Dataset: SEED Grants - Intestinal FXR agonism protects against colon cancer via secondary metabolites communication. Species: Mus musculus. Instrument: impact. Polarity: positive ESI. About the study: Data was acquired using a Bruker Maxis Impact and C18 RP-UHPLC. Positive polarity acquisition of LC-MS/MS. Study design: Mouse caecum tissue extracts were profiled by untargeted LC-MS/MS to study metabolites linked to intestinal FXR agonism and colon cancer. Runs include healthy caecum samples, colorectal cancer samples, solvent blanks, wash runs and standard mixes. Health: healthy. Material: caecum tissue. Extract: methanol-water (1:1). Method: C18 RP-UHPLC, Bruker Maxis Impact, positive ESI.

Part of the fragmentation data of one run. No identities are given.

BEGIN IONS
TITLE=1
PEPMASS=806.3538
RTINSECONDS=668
175.1318 100
233.1756 92
505.3321 83
621.4216 75
737.5019 66
447.2935 58
389.2540 58
795.5475 56
117.0930 54
612.4118 51
679.4578 51
641.4343 46
291.2170 46
583.3909 44
670.4611 38
554.8755 37
563.3778 36
438.2863 35
END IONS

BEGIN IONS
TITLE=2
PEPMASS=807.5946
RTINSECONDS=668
117.0915 100
233.1757 86
175.1332 73
583.3914 71
679.4644 67
505.3354 65
447.2939 55
795.5483 55
496.3323 52
563.3810 50
737.5035 48
115.0767 47
612.4149 45
641.4331 39
554.3787 37
670.4539 36
612.9112 34
429.2839 32
END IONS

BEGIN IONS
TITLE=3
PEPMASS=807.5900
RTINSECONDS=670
505.3320 100
233.1749 96
175.1329 93
621.4195 82
795.5471 77
117.0911 69
447.2915 69
737.5012 56
728.9970 55
525.3499 53
563.3740 52
467.3062 47
699.4855 46
409.2694 45
641.4320 44
583.3967 43
612.4144 42
496.3326 41
END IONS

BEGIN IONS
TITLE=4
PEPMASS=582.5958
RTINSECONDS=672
282.2809 100
299.3056 42
281.3051 27
283.2831 26
300.3123 12
537.5320 11
175.0343 8
520.5260 5
361.8292 4
116.9974 4
539.5263 4
176.0639 4
360.9725 4
190.9086 4
391.1795 4
444.0395 4
457.0783 4
283.0588 3
END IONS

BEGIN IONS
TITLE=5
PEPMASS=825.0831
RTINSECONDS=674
175.1329 100
233.1741 92
795.5433 91
563.3782 80
117.0921 77
447.2932 61
679.4617 60
525.3511 58
554.3685 58
389.2487 57
467.3088 57
505.3354 56
157.1230 56
496.3322 56
699.4796 55
612.4117 54
438.2882 53
186.1238 51
END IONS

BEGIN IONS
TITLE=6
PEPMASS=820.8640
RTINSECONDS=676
117.0922 100
233.1754 97
175.1345 76
505.3346 66
679.4653 64
563.3748 64
737.5083 59
795.5443 58
291.2180 55
447.2934 46
621.4179 41
389.2520 39
699.4788 39
554.3722 39
641.4317 38
215.1454 31
622.4253 31
429.2855 31
END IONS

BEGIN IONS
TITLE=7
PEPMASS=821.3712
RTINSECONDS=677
175.1338 100
233.1760 79
117.0924 60
621.4172 48
737.5046 45
563.3795 44
795.5455 43
679.4656 43
505.3376 41
447.2942 39
115.0765 38
612.4177 32
525.3542 32
291.2172 30
389.2538 27
641.4346 27
186.1265 26
157.1228 25
END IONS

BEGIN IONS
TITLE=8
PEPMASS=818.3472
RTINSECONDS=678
175.1333 100
233.1771 91
117.0913 56
737.5112 54
795.5435 50
621.4171 40
679.4614 36
291.2146 36
505.3311 34
389.2492 34
554.3770 31
447.2966 29
563.3762 29
157.1215 26
99.0838 26
622.4181 22
603.4127 21
313.1995 20
END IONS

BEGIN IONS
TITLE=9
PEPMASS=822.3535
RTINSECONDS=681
175.1334 100
117.0921 74
233.1758 54
505.3340 49
737.5015 46
409.2692 43
447.2935 40
679.4632 39
621.4213 38
186.1246 36
795.5472 36
115.0766 35
563.3798 33
157.1242 32
389.2508 32
554.3740 31
291.2183 30
467.3062 30
END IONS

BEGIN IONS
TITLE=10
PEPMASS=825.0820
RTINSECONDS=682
175.1341 100
233.1751 89
117.0908 78
621.4174 74
737.5029 71
563.3755 68
496.3267 64
447.2964 63
389.2535 63
186.1246 60
505.3358 59
612.4182 54
467.3077 54
670.4593 52
795.5418 51
554.3715 50
641.4325 50
679.4624 50
END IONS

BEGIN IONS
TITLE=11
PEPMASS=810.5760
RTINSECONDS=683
175.1330 100
621.4166 95
795.5459 77
563.3788 74
525.3485 71
233.1732 66
554.3679 64
117.0928 62
612.4109 58
505.3364 52
438.2908 50
737.5047 48
679.4609 46
728.5026 46
525.8586 46
447.2923 45
115.0766 43
389.2505 42
END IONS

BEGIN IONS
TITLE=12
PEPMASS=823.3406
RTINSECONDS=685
233.1744 100
175.1325 94
117.0917 92
447.2932 71
621.4183 70
505.3377 69
737.5012 65
186.1247 63
563.3768 63
554.3737 62
115.0763 57
795.5472 56
291.2171 55
679.4610 51
496.3279 49
389.2521 46
525.3514 45
583.3898 45
END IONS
